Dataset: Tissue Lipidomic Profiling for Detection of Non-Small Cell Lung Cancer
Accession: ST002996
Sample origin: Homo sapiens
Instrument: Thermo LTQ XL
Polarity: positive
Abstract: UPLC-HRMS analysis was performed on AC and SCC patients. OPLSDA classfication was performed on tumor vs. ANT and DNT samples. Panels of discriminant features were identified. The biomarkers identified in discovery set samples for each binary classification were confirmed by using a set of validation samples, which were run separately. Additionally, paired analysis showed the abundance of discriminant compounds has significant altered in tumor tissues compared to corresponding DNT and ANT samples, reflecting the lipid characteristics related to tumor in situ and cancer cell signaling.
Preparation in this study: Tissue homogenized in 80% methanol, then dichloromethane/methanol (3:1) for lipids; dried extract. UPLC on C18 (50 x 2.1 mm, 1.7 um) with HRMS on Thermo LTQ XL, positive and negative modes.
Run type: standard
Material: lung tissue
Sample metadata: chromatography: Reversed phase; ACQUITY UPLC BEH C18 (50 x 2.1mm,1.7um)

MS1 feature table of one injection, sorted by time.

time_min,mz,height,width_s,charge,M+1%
7.37,720.6328,1.1e5,21,-,-
7.37,136.1121,1.1e5,26,-,-
7.39,538.5196,1.5e5,7,-,-
7.39,152.0819,1.2e5,36,-,-
7.39,371.3156,1.1e5,24,-,-
7.41,520.3328,1.4e5,49,-,-
7.41,750.6238,1.2e5,88,-,-
7.41,173.0802,1.0e5,9,-,-
7.41,146.0924,9.9e4,13,-,-
7.41,229.1799,8.4e4,9,-,-
7.43,473.2651,1.3e5,25,-,-
7.43,322.2953,1.2e5,20,-,-
7.43,446.2534,1.1e5,11,-,-
7.43,259.1346,8.7e4,6,-,-
7.43,163.1117,7.7e4,11,-,-
7.45,614.8871,1.4e5,11,-,-
7.45,433.0902,1.3e5,47,-,-
7.45,150.1026,1.2e5,29,-,-
7.45,117.0662,1.1e5,13,-,-
7.45,548.1622,8.5e4,14,-,-
7.47,304.0244,1.3e5,32,-,-
7.47,409.3387,1.1e5,55,-,-
7.47,155.0702,1.1e5,19,-,-
7.47,396.2592,1.0e5,18,-,-
7.47,406.2935,1.0e5,31,-,-
7.49,424.2824,1.2e5,25,-,-
7.49,314.2689,8.7e4,21,-,-
7.51,727.4642,1.2e5,7,-,-
7.51,116.0709,1.2e5,69,-,-
7.51,441.2977,9.8e4,18,-,-
7.53,774.2526,3.0e5,12,1,68
7.53,411.1055,1.1e5,16,-,-
7.53,480.3532,9.9e4,14,-,-
7.53,350.2304,8.8e4,7,-,-
7.53,759.5931,8.3e4,7,-,-
7.55,131.1625,1.1e5,35,-,-
7.55,195.1380,1.1e5,15,-,-
7.55,295.2268,1.0e5,19,-,-
7.55,123.0919,1.0e5,36,-,-
7.55,135.0554,9.9e4,15,-,-
